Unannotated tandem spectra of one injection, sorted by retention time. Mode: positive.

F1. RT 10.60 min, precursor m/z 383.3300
<pre>
mz=365.2518 y=100
mz=323.1908 y=25
mz=253.1128 y=22
mz=295.1226 y=18
mz=347.2236 y=14
mz=123.0535 y=11
mz=137.0870 y=10
mz=247.2753 y=9
mz=337.1848 y=9
mz=157.0926 y=9
mz=309.2586 y=8
mz=163.1320 y=8
mz=237.1576 y=7
mz=225.2010 y=7
mz=325.2225 y=7
mz=239.1365 y=7
mz=209.1171 y=6
mz=267.2620 y=6
mz=181.1649 y=6
mz=211.0805 y=6
mz=195.1588 y=5
mz=341.3229 y=5
</pre>

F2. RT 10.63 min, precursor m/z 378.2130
<pre>
mz=361.2071 y=100
mz=360.3342 y=92
mz=99.1282 y=74
mz=115.1261 y=47
mz=157.1281 y=45
mz=113.0513 y=36
mz=343.2619 y=34
mz=318.1725 y=30
mz=248.0554 y=27
mz=141.1471 y=22
mz=359.4186 y=19
mz=342.2285 y=18
mz=123.1386 y=16
mz=95.1298 y=14
mz=231.2278 y=14
mz=315.1328 y=12
mz=142.1051 y=12
mz=327.2181 y=12
mz=139.1223 y=11
mz=159.1907 y=10
mz=196.1587 y=8
mz=137.1520 y=8
</pre>

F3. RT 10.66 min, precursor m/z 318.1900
<pre>
mz=301.1907 y=100
mz=157.0388 y=34
mz=99.0572 y=20
mz=97.0517 y=17
mz=283.1300 y=14
mz=169.0645 y=11
mz=243.0928 y=8
mz=113.0531 y=8
mz=109.1354 y=6
mz=115.0790 y=6
mz=125.1069 y=5
mz=183.1402 y=5
mz=101.1265 y=5
mz=155.0915 y=5
mz=95.0730 y=5
mz=127.0218 y=5
mz=123.0669 y=4
mz=203.0848 y=4
mz=140.9877 y=4
mz=111.0896 y=3
mz=165.1391 y=3
mz=137.1750 y=3
</pre>

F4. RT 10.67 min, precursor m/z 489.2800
<pre>
mz=400.9857 y=100
mz=418.9967 y=34
mz=149.0453 y=15
mz=335.1171 y=13
mz=317.1071 y=8
mz=133.0864 y=5
mz=123.0805 y=4
mz=97.0652 y=3
mz=211.0942 y=3
mz=197.0808 y=2
mz=99.0440 y=2
mz=167.0552 y=2
mz=255.1183 y=2
mz=283.1207 y=2
</pre>

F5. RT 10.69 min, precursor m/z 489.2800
<pre>
mz=401.1087 y=100
mz=471.2818 y=61
mz=472.3537 y=34
mz=480.8314 y=34
mz=429.1771 y=18
mz=431.2174 y=13
mz=453.3494 y=10
mz=454.3185 y=10
mz=443.4287 y=7
mz=389.2411 y=7
mz=377.1863 y=7
mz=283.1600 y=6
mz=317.2052 y=6
mz=303.1962 y=6
mz=359.2434 y=6
mz=269.2419 y=6
mz=255.1538 y=5
mz=375.2625 y=5
mz=357.2883 y=5
mz=419.1054 y=5
mz=445.3186 y=5
mz=447.3235 y=4
</pre>

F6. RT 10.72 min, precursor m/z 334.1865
<pre>
mz=317.1862 y=100
mz=316.1635 y=59
mz=169.2005 y=29
mz=299.2565 y=28
mz=171.1540 y=25
mz=157.1727 y=18
mz=149.1236 y=17
mz=99.0559 y=16
mz=115.1142 y=16
mz=113.0633 y=16
mz=109.0379 y=15
mz=167.1232 y=15
mz=123.1582 y=13
mz=298.3514 y=13
mz=95.1294 y=11
mz=274.0934 y=10
mz=155.1124 y=9
mz=215.0840 y=9
mz=243.1897 y=8
mz=111.1329 y=8
mz=271.3168 y=8
mz=257.1127 y=7
</pre>

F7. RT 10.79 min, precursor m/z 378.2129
<pre>
mz=361.2271 y=100
mz=360.2929 y=73
mz=99.0859 y=58
mz=157.0453 y=45
mz=97.1247 y=44
mz=115.0575 y=40
mz=123.1502 y=30
mz=359.2403 y=30
mz=113.1072 y=29
mz=141.1748 y=24
mz=111.1390 y=23
mz=101.1368 y=23
mz=318.2133 y=21
mz=248.2316 y=20
mz=343.2992 y=19
mz=342.1297 y=16
mz=290.2651 y=12
mz=155.1152 y=12
mz=336.3342 y=10
mz=332.2797 y=8
mz=127.1548 y=8
mz=327.3351 y=8
</pre>

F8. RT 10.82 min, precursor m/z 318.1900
<pre>
mz=301.1933 y=100
mz=157.0679 y=30
mz=99.0200 y=22
mz=97.1186 y=14
mz=300.3511 y=10
mz=243.0690 y=10
mz=169.0380 y=9
mz=283.1629 y=9
mz=113.0584 y=8
mz=101.1111 y=6
mz=115.0495 y=5
mz=95.0827 y=5
mz=125.1569 y=5
mz=127.0605 y=5
mz=155.1007 y=5
mz=183.0950 y=5
mz=141.1256 y=5
mz=123.0876 y=4
mz=203.1693 y=4
mz=143.0959 y=3
mz=165.1711 y=3
mz=171.1075 y=3
</pre>

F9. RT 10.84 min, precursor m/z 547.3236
<pre>
mz=529.4880 y=100
mz=530.3528 y=67
mz=528.6241 y=33
mz=417.3197 y=24
mz=512.3408 y=20
mz=459.1854 y=18
mz=487.2729 y=17
mz=489.3016 y=17
mz=511.3187 y=12
mz=539.0030 y=10
mz=503.3639 y=10
mz=447.2671 y=9
mz=501.3868 y=8
mz=433.2874 y=7
mz=426.1947 y=7
mz=357.2432 y=7
mz=428.4938 y=6
mz=443.3726 y=6
mz=389.1266 y=5
mz=475.3165 y=5
mz=473.2116 y=5
mz=485.4714 y=5
</pre>

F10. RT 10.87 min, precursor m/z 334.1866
<pre>
mz=317.1349 y=100
mz=316.2677 y=55
mz=96.9970 y=29
mz=171.1306 y=29
mz=169.0717 y=28
mz=101.0957 y=25
mz=299.1509 y=25
mz=215.2128 y=23
mz=115.0566 y=22
mz=113.0889 y=21
mz=99.1281 y=19
mz=109.1187 y=16
mz=111.1080 y=11
mz=123.1241 y=11
mz=271.2422 y=11
mz=149.1496 y=11
mz=274.2011 y=10
mz=167.0626 y=10
mz=204.1990 y=9
mz=157.1092 y=9
mz=139.0876 y=8
mz=187.1429 y=8
</pre>

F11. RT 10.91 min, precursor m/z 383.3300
<pre>
mz=365.2841 y=100
mz=323.2096 y=25
mz=253.1201 y=22
mz=295.1810 y=19
mz=347.2309 y=13
mz=337.2665 y=12
mz=123.0480 y=9
mz=247.2126 y=9
mz=309.2816 y=8
mz=137.1516 y=8
mz=157.1588 y=7
mz=181.1422 y=7
mz=267.1819 y=7
mz=195.1861 y=6
mz=251.1436 y=6
mz=325.2553 y=6
mz=209.1547 y=6
mz=197.0701 y=6
mz=193.1125 y=6
mz=237.0889 y=5
mz=239.0333 y=5
mz=211.0932 y=5
</pre>

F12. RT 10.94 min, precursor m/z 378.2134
<pre>
mz=360.1728 y=100
mz=361.2208 y=88
mz=99.0474 y=65
mz=157.0669 y=56
mz=97.0657 y=45
mz=115.1177 y=39
mz=248.0358 y=38
mz=123.1299 y=36
mz=141.0422 y=32
mz=111.0569 y=31
mz=343.1904 y=31
mz=113.0533 y=31
mz=318.3857 y=24
mz=101.1136 y=21
mz=320.2219 y=16
mz=125.0771 y=15
mz=95.0796 y=15
mz=369.4496 y=15
mz=289.3111 y=12
mz=155.1046 y=12
mz=290.2575 y=12
mz=342.2151 y=12
</pre>

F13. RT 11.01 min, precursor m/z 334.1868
<pre>
mz=317.1703 y=100
mz=316.2491 y=56
mz=101.1008 y=27
mz=171.0874 y=24
mz=113.0877 y=19
mz=157.0985 y=18
mz=274.1554 y=18
mz=299.0716 y=15
mz=115.1175 y=14
mz=169.1356 y=14
mz=215.0408 y=14
mz=167.0527 y=13
mz=109.1378 y=13
mz=149.0343 y=13
mz=123.1450 y=10
mz=141.0991 y=9
mz=290.1930 y=9
mz=111.1078 y=8
mz=125.0386 y=8
mz=187.0821 y=7
mz=297.7457 y=6
mz=271.1018 y=6
</pre>

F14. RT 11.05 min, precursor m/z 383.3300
<pre>
mz=365.2695 y=100
mz=323.1794 y=23
mz=253.0724 y=22
mz=295.1561 y=18
mz=337.1216 y=12
mz=123.0554 y=10
mz=251.1582 y=9
mz=347.3079 y=9
mz=137.1307 y=8
mz=157.0931 y=8
mz=325.2343 y=8
mz=209.1520 y=8
mz=239.2251 y=7
mz=309.2010 y=7
mz=211.1714 y=6
mz=237.1794 y=5
mz=341.2971 y=5
mz=267.2107 y=5
mz=225.1839 y=5
mz=223.1804 y=5
mz=193.1472 y=5
mz=181.1684 y=5
</pre>

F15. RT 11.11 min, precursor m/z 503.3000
<pre>
mz=149.0453 y=100
mz=281.0518 y=97
mz=415.0378 y=86
mz=299.0626 y=78
mz=344.9772 y=39
mz=341.0186 y=26
mz=221.0851 y=26
mz=326.9666 y=25
mz=147.0661 y=24
mz=359.0294 y=22
mz=167.0558 y=16
mz=239.0957 y=8
mz=264.2692 y=5
mz=133.0863 y=4
mz=280.2630 y=3
mz=399.0068 y=2
mz=123.0810 y=2
</pre>

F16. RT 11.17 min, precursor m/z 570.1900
<pre>
mz=521.1577 y=100
mz=373.1184 y=26
mz=553.4355 y=22
mz=371.1920 y=11
mz=520.2863 y=7
mz=552.4449 y=6
mz=372.1877 y=5
mz=311.3028 y=3
mz=562.3180 y=2
</pre>

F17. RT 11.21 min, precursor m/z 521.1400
<pre>
mz=505.1179 y=100
mz=502.6135 y=47
mz=503.4821 y=34
mz=283.0210 y=25
mz=280.9136 y=17
mz=504.3244 y=16
mz=281.9692 y=12
mz=264.2856 y=8
mz=301.0912 y=7
mz=299.0622 y=6
mz=460.9898 y=4
mz=433.3106 y=4
mz=417.0915 y=3
mz=300.0588 y=2
mz=123.0551 y=2
</pre>

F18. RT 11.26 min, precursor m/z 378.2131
<pre>
mz=360.2570 y=100
mz=361.1501 y=76
mz=99.0490 y=53
mz=157.0496 y=38
mz=115.1016 y=36
mz=97.1173 y=35
mz=111.1181 y=29
mz=343.2177 y=28
mz=318.1948 y=22
mz=123.0739 y=21
mz=101.0726 y=21
mz=141.1342 y=19
mz=248.1956 y=19
mz=113.0168 y=18
mz=195.1041 y=18
mz=342.1690 y=11
mz=109.0723 y=11
mz=231.1213 y=11
mz=155.1070 y=9
mz=137.0360 y=9
mz=333.0231 y=8
mz=336.1624 y=8
</pre>

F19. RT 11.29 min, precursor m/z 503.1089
<pre>
mz=149.0453 y=100
mz=281.0517 y=76
mz=299.0624 y=68
mz=415.0379 y=48
mz=344.9771 y=40
mz=221.0847 y=24
mz=326.9666 y=23
mz=147.0660 y=22
mz=341.0180 y=21
mz=359.0292 y=19
mz=264.2684 y=16
mz=167.0559 y=15
mz=239.0960 y=8
mz=280.2632 y=7
mz=133.0863 y=5
mz=486.9204 y=3
mz=347.7182 y=3
mz=243.1852 y=3
mz=109.0996 y=3
mz=136.9903 y=2
mz=331.8123 y=2
mz=94.9817 y=2
</pre>

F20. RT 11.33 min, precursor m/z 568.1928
<pre>
mz=519.1515 y=100
mz=551.4918 y=44
mz=371.0746 y=42
mz=550.5148 y=20
mz=549.4395 y=8
mz=533.3663 y=6
mz=510.3160 y=5
mz=479.3616 y=5
mz=507.2389 y=4
mz=309.1258 y=4
mz=508.4002 y=4
mz=437.3823 y=4
mz=453.3386 y=3
mz=509.2576 y=3
mz=323.1788 y=3
mz=311.2492 y=3
mz=181.0508 y=3
mz=337.1535 y=3
mz=429.4445 y=3
mz=523.4370 y=3
mz=367.2723 y=2
mz=312.3029 y=2
</pre>

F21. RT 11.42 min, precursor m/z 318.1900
<pre>
mz=301.1485 y=100
mz=157.0501 y=36
mz=99.0484 y=16
mz=97.1088 y=13
mz=283.1039 y=12
mz=300.0430 y=12
mz=169.1161 y=11
mz=243.1636 y=8
mz=113.0543 y=7
mz=115.1465 y=6
mz=101.1282 y=5
mz=109.0635 y=5
mz=203.0558 y=5
mz=141.0667 y=5
mz=95.0769 y=4
mz=125.1299 y=4
mz=155.1536 y=4
mz=127.1433 y=4
mz=111.0644 y=4
mz=241.0580 y=4
mz=255.1248 y=4
mz=137.0450 y=3
</pre>

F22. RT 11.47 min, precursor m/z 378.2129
<pre>
mz=361.2827 y=100
mz=360.3227 y=91
mz=99.0467 y=63
mz=157.1337 y=50
mz=248.0690 y=49
mz=115.0453 y=47
mz=97.1080 y=38
mz=318.1763 y=33
mz=343.1692 y=30
mz=111.1102 y=30
mz=141.1782 y=29
mz=113.1497 y=29
mz=101.1112 y=28
mz=359.2899 y=19
mz=231.1956 y=16
mz=137.1021 y=15
mz=195.1614 y=13
mz=109.1373 y=10
mz=327.2440 y=10
mz=127.0481 y=10
mz=301.0419 y=10
mz=315.3430 y=10
</pre>

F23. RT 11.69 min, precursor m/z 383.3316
<pre>
mz=383.3336 y=100
mz=365.2726 y=30
mz=323.1940 y=8
mz=253.0656 y=7
mz=295.1216 y=6
mz=337.2753 y=5
mz=123.0370 y=3
mz=157.0764 y=3
mz=347.2507 y=3
mz=251.2128 y=3
mz=309.1490 y=3
mz=137.0522 y=3
mz=267.1953 y=3
mz=163.1373 y=2
mz=325.2015 y=2
mz=239.2034 y=2
mz=197.1213 y=2
mz=193.0511 y=2
mz=237.1658 y=2
mz=179.1657 y=2
mz=269.1162 y=2
mz=181.1092 y=2
</pre>

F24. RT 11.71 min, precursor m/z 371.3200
<pre>
mz=259.1884 y=100
mz=129.0491 y=31
mz=147.0471 y=29
mz=241.1168 y=29
mz=353.2397 y=13
mz=355.1482 y=8
mz=111.0251 y=7
mz=268.3228 y=5
mz=311.1318 y=5
mz=354.2044 y=3
mz=283.1805 y=3
mz=325.2348 y=3
mz=133.1489 y=2
mz=271.1006 y=2
mz=177.1969 y=2
mz=265.1701 y=2
</pre>

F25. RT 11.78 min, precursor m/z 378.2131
<pre>
mz=361.1627 y=100
mz=360.2477 y=99
mz=99.0738 y=52
mz=157.1423 y=45
mz=115.1565 y=35
mz=97.0915 y=30
mz=141.0739 y=27
mz=123.1557 y=25
mz=248.2600 y=24
mz=111.0742 y=23
mz=318.1946 y=23
mz=113.1366 y=21
mz=359.3203 y=17
mz=195.1494 y=17
mz=101.0836 y=16
mz=343.0967 y=14
mz=320.2619 y=12
mz=290.2799 y=12
mz=363.2617 y=11
mz=159.1754 y=10
mz=171.0568 y=10
mz=155.1022 y=10
</pre>

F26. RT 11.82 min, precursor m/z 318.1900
<pre>
mz=301.1911 y=100
mz=157.0266 y=31
mz=99.0608 y=20
mz=97.0750 y=13
mz=283.1150 y=10
mz=169.1173 y=9
mz=243.1270 y=8
mz=113.0626 y=7
mz=101.0699 y=6
mz=109.0975 y=6
mz=115.0868 y=6
mz=165.1654 y=5
mz=95.1214 y=5
mz=123.0948 y=5
mz=143.0858 y=4
mz=141.1771 y=4
mz=127.1416 y=4
mz=155.0923 y=4
mz=183.1493 y=4
mz=241.1223 y=4
mz=125.1234 y=3
mz=111.0984 y=3
</pre>

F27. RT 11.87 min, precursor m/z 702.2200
<pre>
mz=445.1062 y=100
mz=667.1367 y=99
mz=371.0979 y=53
mz=429.0907 y=50
mz=355.0850 y=23
mz=223.0245 y=21
mz=685.5315 y=16
mz=297.0139 y=16
mz=281.0674 y=10
mz=519.1573 y=10
mz=651.2008 y=9
mz=684.7252 y=9
mz=314.9600 y=7
mz=665.5009 y=6
mz=463.0711 y=6
mz=683.5378 y=4
mz=206.9884 y=3
mz=503.2657 y=3
mz=225.0848 y=3
mz=389.0345 y=2
mz=299.1645 y=2
</pre>

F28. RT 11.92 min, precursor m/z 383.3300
<pre>
mz=365.2714 y=100
mz=323.1852 y=26
mz=253.1238 y=22
mz=295.2050 y=20
mz=337.2729 y=14
mz=347.1723 y=14
mz=163.2033 y=13
mz=137.0973 y=12
mz=247.2071 y=11
mz=123.0578 y=10
mz=157.0859 y=10
mz=251.1869 y=8
mz=237.1477 y=8
mz=239.0916 y=8
mz=309.2394 y=7
mz=243.2319 y=6
mz=271.1863 y=6
mz=267.2089 y=6
mz=211.0128 y=6
mz=209.1432 y=6
mz=223.1000 y=6
mz=281.2440 y=6
</pre>

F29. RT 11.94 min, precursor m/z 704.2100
<pre>
mz=669.1962 y=100
mz=447.1196 y=70
mz=446.1563 y=34
mz=431.1397 y=34
mz=373.1142 y=27
mz=445.1390 y=26
mz=371.1489 y=25
mz=668.4598 y=24
mz=223.0829 y=18
mz=429.0869 y=17
mz=357.1532 y=17
mz=225.1160 y=14
mz=430.0928 y=14
mz=372.1662 y=13
mz=653.2070 y=12
mz=297.0405 y=12
mz=299.1093 y=12
mz=686.9561 y=9
mz=521.1366 y=8
mz=281.0837 y=7
mz=315.1530 y=7
mz=355.1240 y=6
</pre>

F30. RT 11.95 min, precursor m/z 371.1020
<pre>
mz=285.0103 y=100
mz=355.0709 y=75
mz=266.9998 y=42
mz=281.0516 y=9
mz=299.0629 y=7
mz=149.0453 y=5
mz=268.9788 y=4
mz=111.0444 y=3
mz=339.0384 y=3
mz=91.0573 y=2
</pre>

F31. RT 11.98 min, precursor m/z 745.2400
<pre>
mz=727.5360 y=100
mz=728.7354 y=38
mz=685.3984 y=22
mz=641.5298 y=18
mz=687.3888 y=15
mz=541.2721 y=15
mz=615.4293 y=14
mz=181.0950 y=13
mz=668.4728 y=12
mz=441.4087 y=11
mz=269.0267 y=11
mz=531.4292 y=10
mz=573.5139 y=10
mz=557.1224 y=10
mz=651.5768 y=10
mz=710.4792 y=9
mz=545.4319 y=8
mz=613.2375 y=8
mz=669.7228 y=8
mz=412.9474 y=8
mz=522.9687 y=8
mz=193.0187 y=8
</pre>

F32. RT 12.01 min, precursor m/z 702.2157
<pre>
mz=355.0710 y=100
mz=341.0188 y=31
mz=223.0645 y=28
mz=359.0292 y=24
mz=281.0518 y=24
mz=285.0107 y=20
mz=299.0623 y=18
mz=429.0896 y=12
mz=267.0007 y=10
mz=149.0447 y=10
mz=225.0442 y=5
mz=371.1048 y=4
mz=324.9832 y=4
mz=106.9416 y=4
mz=317.0389 y=3
mz=427.0283 y=3
mz=373.9925 y=3
mz=516.7679 y=3
mz=281.7195 y=3
mz=285.2997 y=3
mz=164.1466 y=3
mz=115.8892 y=3
</pre>

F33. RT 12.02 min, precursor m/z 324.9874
<pre>
mz=307.2660 y=100
mz=265.2187 y=20
mz=289.2831 y=19
mz=279.2347 y=19
mz=267.1432 y=16
mz=123.1253 y=11
mz=237.2364 y=11
mz=209.1521 y=9
mz=139.1634 y=8
mz=181.1858 y=8
mz=283.1417 y=7
mz=137.1519 y=7
mz=195.2045 y=6
mz=263.2839 y=6
mz=167.0614 y=6
mz=211.1771 y=5
mz=193.1194 y=5
mz=236.2955 y=5
mz=251.1764 y=5
mz=235.2274 y=4
mz=169.1724 y=4
mz=207.1724 y=4
</pre>

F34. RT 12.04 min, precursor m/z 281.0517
<pre>
mz=263.1821 y=100
mz=235.2237 y=20
mz=223.1862 y=15
mz=221.1945 y=14
mz=193.2326 y=12
mz=123.0768 y=9
mz=262.2553 y=9
mz=245.2515 y=8
mz=253.2578 y=6
mz=239.1480 y=4
mz=267.0159 y=4
mz=169.1500 y=4
mz=217.2146 y=4
mz=137.1037 y=4
mz=244.1884 y=3
mz=153.1882 y=3
mz=237.1223 y=3
mz=191.1305 y=3
mz=125.0751 y=3
mz=209.1233 y=3
mz=264.3124 y=3
mz=227.1333 y=2
</pre>

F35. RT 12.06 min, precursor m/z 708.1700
<pre>
mz=673.2305 y=100
</pre>

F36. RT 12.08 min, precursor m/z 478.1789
<pre>
mz=371.1017 y=100
mz=460.3748 y=84
mz=461.3521 y=79
mz=459.3862 y=42
mz=443.2959 y=34
mz=157.1279 y=16
mz=123.1489 y=14
mz=417.2668 y=14
mz=469.0312 y=12
mz=297.0643 y=11
mz=115.1009 y=10
mz=419.3852 y=10
mz=415.4049 y=10
mz=433.4350 y=10
mz=418.2761 y=9
mz=347.4245 y=8
mz=432.4203 y=8
mz=141.1746 y=8
mz=181.0928 y=8
mz=427.4692 y=7
mz=421.1907 y=7
mz=401.1358 y=7
</pre>

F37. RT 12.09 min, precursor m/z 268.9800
<pre>
mz=251.0952 y=100
mz=233.1369 y=23
mz=209.1649 y=22
mz=123.0857 y=18
mz=223.1485 y=18
mz=181.1490 y=13
mz=227.0105 y=8
mz=169.1553 y=6
mz=211.1998 y=6
mz=241.1882 y=5
mz=137.1152 y=4
mz=165.1769 y=4
mz=207.1959 y=4
mz=225.1750 y=3
mz=109.1491 y=3
mz=151.1308 y=3
mz=163.1587 y=3
mz=171.1077 y=3
mz=215.1954 y=3
mz=139.1632 y=3
mz=193.1116 y=2
mz=155.1253 y=2
</pre>

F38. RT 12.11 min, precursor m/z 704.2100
<pre>
mz=669.1789 y=100
mz=447.0884 y=50
mz=373.1853 y=27
mz=445.1420 y=25
mz=431.2237 y=23
mz=371.1284 y=17
mz=372.1473 y=14
mz=429.1600 y=12
mz=446.1497 y=12
mz=430.1476 y=11
mz=299.0443 y=10
mz=355.1205 y=10
mz=225.0988 y=10
mz=223.0432 y=9
mz=653.2512 y=9
mz=357.0259 y=9
mz=521.1938 y=8
mz=297.1129 y=8
mz=687.0482 y=6
mz=224.0874 y=5
mz=281.1086 y=5
mz=652.2227 y=5
</pre>

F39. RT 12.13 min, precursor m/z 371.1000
<pre>
mz=355.0748 y=100
mz=259.1562 y=39
mz=129.0720 y=14
mz=241.1315 y=13
mz=147.0529 y=10
mz=353.2442 y=7
mz=311.1212 y=3
mz=111.0230 y=2
</pre>

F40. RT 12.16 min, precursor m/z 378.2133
<pre>
mz=361.2531 y=100
mz=360.2937 y=74
mz=99.0468 y=52
mz=157.0805 y=42
mz=115.0628 y=38
mz=248.1930 y=36
mz=97.0655 y=33
mz=359.3584 y=33
mz=342.9730 y=33
mz=318.0967 y=29
mz=111.1042 y=25
mz=141.1075 y=25
mz=113.1046 y=24
mz=101.0808 y=22
mz=123.1468 y=21
mz=195.0537 y=16
mz=95.0979 y=14
mz=327.2325 y=12
mz=334.3260 y=11
mz=311.2438 y=10
mz=320.2146 y=10
mz=109.1335 y=9
</pre>

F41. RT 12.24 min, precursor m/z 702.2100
<pre>
mz=685.5054 y=100
mz=684.4856 y=56
mz=667.3744 y=33
mz=503.2248 y=17
mz=445.1232 y=16
mz=683.4311 y=15
mz=642.2241 y=12
mz=666.6959 y=11
mz=428.9594 y=11
mz=571.2264 y=10
mz=371.1031 y=10
mz=641.2725 y=9
mz=572.3770 y=7
mz=613.3327 y=6
mz=355.1557 y=6
mz=529.3149 y=6
mz=639.2583 y=6
mz=327.1829 y=6
mz=581.2141 y=5
mz=441.2750 y=5
mz=513.2462 y=5
mz=658.3954 y=5
</pre>

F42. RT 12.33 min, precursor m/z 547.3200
<pre>
mz=529.4585 y=100
mz=530.3360 y=52
mz=528.6129 y=27
mz=487.2479 y=19
mz=417.2433 y=18
mz=489.2487 y=18
mz=512.3242 y=13
mz=459.3630 y=9
mz=303.2046 y=7
mz=503.4348 y=7
mz=538.4689 y=7
mz=443.3374 y=7
mz=485.4108 y=6
mz=511.2609 y=6
mz=501.4662 y=5
mz=311.3501 y=5
mz=471.3723 y=5
mz=405.3005 y=4
mz=177.1852 y=4
mz=502.6942 y=4
mz=433.4819 y=4
mz=283.2010 y=4
</pre>

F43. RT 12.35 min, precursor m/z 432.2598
<pre>
mz=415.3371 y=100
mz=416.2410 y=99
mz=345.0881 y=28
mz=373.2470 y=19
mz=397.3416 y=16
mz=375.1844 y=14
mz=387.3578 y=13
mz=398.3254 y=13
mz=389.2540 y=12
mz=313.3507 y=10
mz=343.0256 y=9
mz=320.7719 y=7
mz=312.3901 y=7
mz=344.0956 y=7
mz=123.1529 y=7
mz=424.7612 y=7
mz=303.1858 y=6
mz=311.3142 y=5
mz=289.2808 y=5
mz=127.1399 y=5
mz=333.2691 y=5
mz=323.0089 y=5
</pre>

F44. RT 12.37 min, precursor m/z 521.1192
<pre>
mz=502.7349 y=100
mz=280.9954 y=82
mz=299.0012 y=62
mz=223.0379 y=49
mz=297.0620 y=38
mz=503.5000 y=34
mz=504.3294 y=10
mz=264.3004 y=8
mz=225.0355 y=5
mz=461.1688 y=5
mz=207.0211 y=4
mz=265.2839 y=3
mz=433.3448 y=3
mz=283.0916 y=3
mz=489.1748 y=3
mz=505.1652 y=2
mz=463.3057 y=2
mz=460.4837 y=2
</pre>

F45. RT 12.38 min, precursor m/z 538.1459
<pre>
mz=521.3021 y=100
mz=520.5357 y=39
mz=519.5255 y=12
mz=477.4608 y=9
mz=408.2203 y=9
mz=503.2690 y=8
mz=479.4095 y=7
mz=505.2318 y=6
mz=423.2799 y=5
mz=480.3864 y=5
mz=420.0070 y=4
mz=307.1841 y=4
mz=335.2579 y=4
mz=283.2195 y=4
mz=367.4510 y=4
mz=475.3242 y=4
mz=417.0408 y=4
mz=493.4247 y=4
mz=405.2663 y=4
mz=437.3416 y=4
mz=492.3323 y=4
mz=407.2180 y=3
</pre>

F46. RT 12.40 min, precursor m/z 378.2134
<pre>
mz=361.2519 y=100
mz=360.2484 y=87
mz=99.0471 y=67
mz=113.1375 y=48
mz=157.0771 y=48
mz=115.0468 y=42
mz=97.1246 y=32
mz=101.0443 y=27
mz=111.0798 y=26
mz=248.1381 y=25
mz=123.0370 y=24
mz=141.0850 y=23
mz=318.1933 y=23
mz=359.2897 y=23
mz=195.1618 y=22
mz=343.2791 y=19
mz=109.1400 y=18
mz=159.1009 y=13
mz=289.2650 y=12
mz=315.2392 y=11
mz=155.1389 y=11
mz=342.3345 y=11
</pre>

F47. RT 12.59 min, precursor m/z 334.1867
<pre>
mz=317.1788 y=100
mz=316.2122 y=65
mz=169.1412 y=37
mz=171.2117 y=26
mz=97.0891 y=24
mz=113.1143 y=24
mz=115.0652 y=23
mz=299.2249 y=22
mz=157.0948 y=18
mz=131.0946 y=16
mz=109.0597 y=15
mz=110.9553 y=15
mz=215.2580 y=15
mz=149.1295 y=15
mz=257.1101 y=9
mz=204.2340 y=8
mz=123.0935 y=7
mz=167.1126 y=7
mz=183.1778 y=7
mz=141.1444 y=7
mz=274.2212 y=7
mz=276.2259 y=6
</pre>

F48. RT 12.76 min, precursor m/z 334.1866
<pre>
mz=317.1641 y=100
mz=316.2918 y=51
mz=97.1143 y=41
mz=101.0836 y=34
mz=334.1888 y=31
mz=113.0767 y=30
mz=157.1308 y=28
mz=299.2413 y=23
mz=171.2214 y=22
mz=169.1427 y=22
mz=274.2715 y=22
mz=115.0792 y=20
mz=167.1206 y=19
mz=215.1299 y=18
mz=99.0823 y=17
mz=111.0584 y=12
mz=141.1578 y=12
mz=187.1054 y=12
mz=125.1182 y=10
mz=123.1120 y=9
mz=267.2021 y=8
mz=153.1117 y=8
</pre>

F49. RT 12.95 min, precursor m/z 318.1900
<pre>
mz=301.1475 y=100
mz=157.0764 y=32
mz=99.0731 y=26
mz=97.0800 y=12
mz=169.0853 y=10
mz=283.2442 y=9
mz=115.1030 y=8
mz=243.0467 y=8
mz=113.0628 y=8
mz=127.1197 y=6
mz=183.2157 y=5
mz=143.0531 y=5
mz=155.0554 y=5
mz=165.1070 y=4
mz=123.0555 y=4
mz=203.1521 y=4
mz=301.7968 y=4
mz=111.1105 y=4
mz=125.1553 y=3
mz=258.3068 y=3
mz=187.1497 y=2
mz=171.1411 y=2
</pre>

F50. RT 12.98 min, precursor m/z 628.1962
<pre>
mz=355.0805 y=100
mz=611.5173 y=67
mz=577.1229 y=45
mz=371.0916 y=19
mz=610.4951 y=18
mz=619.2587 y=7
mz=593.5371 y=7
mz=609.5502 y=6
mz=415.2759 y=5
mz=567.3134 y=5
mz=237.2080 y=4
mz=579.2328 y=4
mz=539.3286 y=4
mz=497.3761 y=4
mz=311.3835 y=4
mz=569.3283 y=4
mz=209.1353 y=4
mz=280.9647 y=4
mz=570.4019 y=4
mz=568.2414 y=4
mz=445.2629 y=4
mz=481.0935 y=3
</pre>

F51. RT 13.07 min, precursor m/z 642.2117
<pre>
mz=355.0713 y=100
mz=237.0798 y=56
mz=285.0105 y=26
mz=281.0515 y=19
mz=299.0629 y=12
mz=359.0310 y=11
mz=341.0196 y=10
mz=223.0643 y=10
mz=267.0026 y=8
mz=429.0884 y=6
mz=221.0847 y=6
mz=371.1020 y=6
mz=453.4558 y=4
mz=482.8074 y=4
mz=433.3220 y=4
mz=303.7216 y=4
mz=101.9445 y=4
mz=174.0099 y=4
mz=132.1107 y=3
mz=114.1403 y=3
mz=464.0829 y=3
mz=353.2823 y=3
</pre>

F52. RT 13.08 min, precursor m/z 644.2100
<pre>
mz=595.1427 y=100
mz=373.0847 y=31
mz=609.2120 y=20
mz=447.0920 y=20
mz=627.5318 y=18
mz=371.0796 y=17
mz=594.2141 y=14
mz=357.1313 y=12
mz=372.0893 y=11
mz=223.1128 y=9
mz=356.1949 y=8
mz=355.0982 y=8
mz=225.0191 y=7
mz=578.9567 y=5
mz=626.3209 y=5
mz=446.0955 y=4
mz=445.2155 y=4
mz=224.1006 y=3
mz=635.5765 y=2
mz=593.1761 y=2
mz=608.2415 y=2
</pre>

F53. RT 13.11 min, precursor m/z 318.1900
<pre>
mz=301.1761 y=100
mz=157.0662 y=36
mz=99.0503 y=19
mz=97.0799 y=14
mz=300.3704 y=13
mz=283.2541 y=12
mz=169.0728 y=10
mz=243.0691 y=10
mz=101.1228 y=8
mz=115.0594 y=8
mz=113.0414 y=7
mz=109.1479 y=7
mz=155.0710 y=5
mz=127.1454 y=5
mz=125.1133 y=5
mz=95.0931 y=5
mz=123.1178 y=5
mz=165.1981 y=4
mz=141.0356 y=4
mz=183.1741 y=4
mz=241.2166 y=4
mz=111.1466 y=3
</pre>

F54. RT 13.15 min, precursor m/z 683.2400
<pre>
mz=595.0753 y=100
mz=665.5144 y=57
mz=553.3542 y=44
mz=625.4160 y=34
mz=623.4290 y=33
mz=439.2920 y=26
mz=666.5464 y=26
mz=596.0751 y=23
mz=609.5010 y=21
mz=367.1528 y=20
mz=664.8309 y=20
mz=647.3102 y=19
mz=365.2758 y=19
mz=409.3441 y=19
mz=437.2257 y=18
mz=495.3809 y=17
mz=395.2126 y=17
mz=311.3416 y=16
mz=455.0554 y=15
mz=309.2143 y=15
mz=351.2753 y=15
mz=479.2720 y=15
</pre>

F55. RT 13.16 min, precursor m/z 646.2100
<pre>
mz=597.0173 y=100
mz=611.3046 y=27
mz=628.4638 y=14
mz=373.0378 y=14
mz=375.0018 y=13
mz=357.0435 y=10
mz=629.4551 y=10
mz=449.0925 y=10
mz=374.1020 y=9
mz=446.9952 y=9
mz=448.0723 y=9
mz=223.1349 y=7
mz=225.0775 y=6
mz=359.0614 y=6
mz=581.1251 y=5
mz=372.1786 y=5
mz=358.0994 y=5
mz=586.1252 y=5
mz=588.5297 y=4
mz=595.4143 y=4
mz=368.4124 y=4
mz=356.1033 y=4
</pre>

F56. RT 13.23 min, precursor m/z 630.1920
<pre>
mz=355.0709 y=100
mz=223.0642 y=47
mz=281.0518 y=26
mz=285.0103 y=25
mz=299.0621 y=23
mz=225.0437 y=17
mz=266.9997 y=10
mz=359.0298 y=7
mz=341.0195 y=6
mz=207.0327 y=6
mz=371.1014 y=4
mz=429.0882 y=3
mz=133.0861 y=3
mz=297.0837 y=3
mz=149.0450 y=2
</pre>

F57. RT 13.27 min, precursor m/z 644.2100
<pre>
mz=595.1884 y=100
mz=627.3707 y=81
mz=447.0857 y=35
mz=609.2695 y=31
mz=373.1518 y=26
mz=357.1771 y=14
mz=371.0619 y=14
mz=459.2749 y=12
mz=594.3533 y=10
mz=355.0995 y=9
mz=356.1489 y=9
mz=372.1479 y=8
mz=223.1757 y=8
mz=625.8857 y=6
mz=514.4711 y=4
mz=283.1100 y=4
mz=440.2476 y=4
mz=349.3418 y=4
mz=583.5634 y=4
mz=591.4119 y=4
mz=636.0226 y=3
mz=224.0948 y=3
</pre>

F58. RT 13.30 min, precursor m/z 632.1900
<pre>
mz=373.1074 y=100
mz=371.1145 y=54
mz=372.1545 y=35
mz=357.0983 y=21
mz=355.1001 y=12
mz=614.5122 y=11
mz=447.2639 y=9
mz=223.0397 y=9
mz=356.1170 y=7
mz=613.4268 y=6
mz=615.5426 y=6
mz=225.0836 y=5
mz=597.2164 y=4
mz=224.2228 y=2
mz=445.0449 y=2
</pre>

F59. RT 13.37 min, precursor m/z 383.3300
<pre>
mz=365.2807 y=100
mz=323.1338 y=23
mz=253.1813 y=19
mz=295.1202 y=19
mz=347.2251 y=11
mz=337.2182 y=11
mz=247.2164 y=11
mz=123.0421 y=11
mz=239.1948 y=9
mz=309.0814 y=9
mz=325.2549 y=8
mz=281.1215 y=7
mz=157.1196 y=7
mz=181.1243 y=7
mz=211.0941 y=7
mz=271.2953 y=7
mz=137.0399 y=7
mz=267.2030 y=7
mz=163.1323 y=6
mz=251.1840 y=6
mz=165.1447 y=6
mz=341.2988 y=6
</pre>

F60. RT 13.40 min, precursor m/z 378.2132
<pre>
mz=361.2373 y=100
mz=360.3176 y=92
mz=99.0802 y=71
mz=157.0703 y=58
mz=113.1090 y=44
mz=97.1054 y=39
mz=248.1360 y=39
mz=115.1552 y=36
mz=101.0515 y=34
mz=359.3648 y=33
mz=343.2643 y=32
mz=111.0692 y=30
mz=141.1362 y=29
mz=318.2311 y=28
mz=159.1836 y=23
mz=137.1759 y=19
mz=123.1265 y=17
mz=290.3356 y=16
mz=195.1572 y=16
mz=333.3199 y=15
mz=93.1095 y=13
mz=231.2326 y=13
</pre>

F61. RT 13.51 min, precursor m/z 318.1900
<pre>
mz=301.1483 y=100
mz=157.0162 y=38
mz=99.0607 y=18
mz=97.1110 y=16
mz=283.1330 y=10
mz=169.0871 y=10
mz=115.1096 y=8
mz=113.1311 y=7
mz=109.0617 y=7
mz=243.1855 y=6
mz=101.1186 y=6
mz=165.0647 y=5
mz=183.0877 y=5
mz=95.0973 y=5
mz=155.1741 y=5
mz=127.1159 y=5
mz=111.1149 y=4
mz=125.1475 y=4
mz=255.1699 y=4
mz=141.1334 y=4
mz=203.0883 y=4
mz=123.0824 y=3
</pre>

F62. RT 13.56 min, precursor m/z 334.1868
<pre>
mz=317.2294 y=100
mz=316.2164 y=51
mz=101.1382 y=32
mz=169.1291 y=30
mz=171.0847 y=30
mz=97.0254 y=27
mz=215.1215 y=22
mz=299.0952 y=21
mz=113.0997 y=20
mz=115.0951 y=17
mz=149.0658 y=16
mz=157.1929 y=14
mz=131.0536 y=11
mz=141.1127 y=11
mz=122.9738 y=11
mz=167.1025 y=10
mz=274.0587 y=9
mz=125.0932 y=9
mz=298.2570 y=7
mz=108.9813 y=7
mz=271.2296 y=7
mz=155.1151 y=6
</pre>

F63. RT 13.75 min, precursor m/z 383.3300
<pre>
mz=365.2479 y=100
mz=323.1136 y=25
mz=295.1491 y=19
mz=253.1029 y=18
mz=347.2221 y=14
mz=337.2798 y=12
mz=247.2661 y=11
mz=309.0744 y=11
mz=123.0790 y=9
mz=137.0978 y=9
mz=157.0668 y=9
mz=163.2106 y=8
mz=239.1135 y=8
mz=325.1775 y=7
mz=271.2473 y=7
mz=209.0797 y=7
mz=267.2340 y=7
mz=281.1764 y=7
mz=341.2120 y=7
mz=193.1512 y=6
mz=179.1686 y=6
mz=213.0915 y=6
</pre>

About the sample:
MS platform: LTQ Velos ETD
Method: LC-MS/MS lipidomics, positive mode
Run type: blank
Project: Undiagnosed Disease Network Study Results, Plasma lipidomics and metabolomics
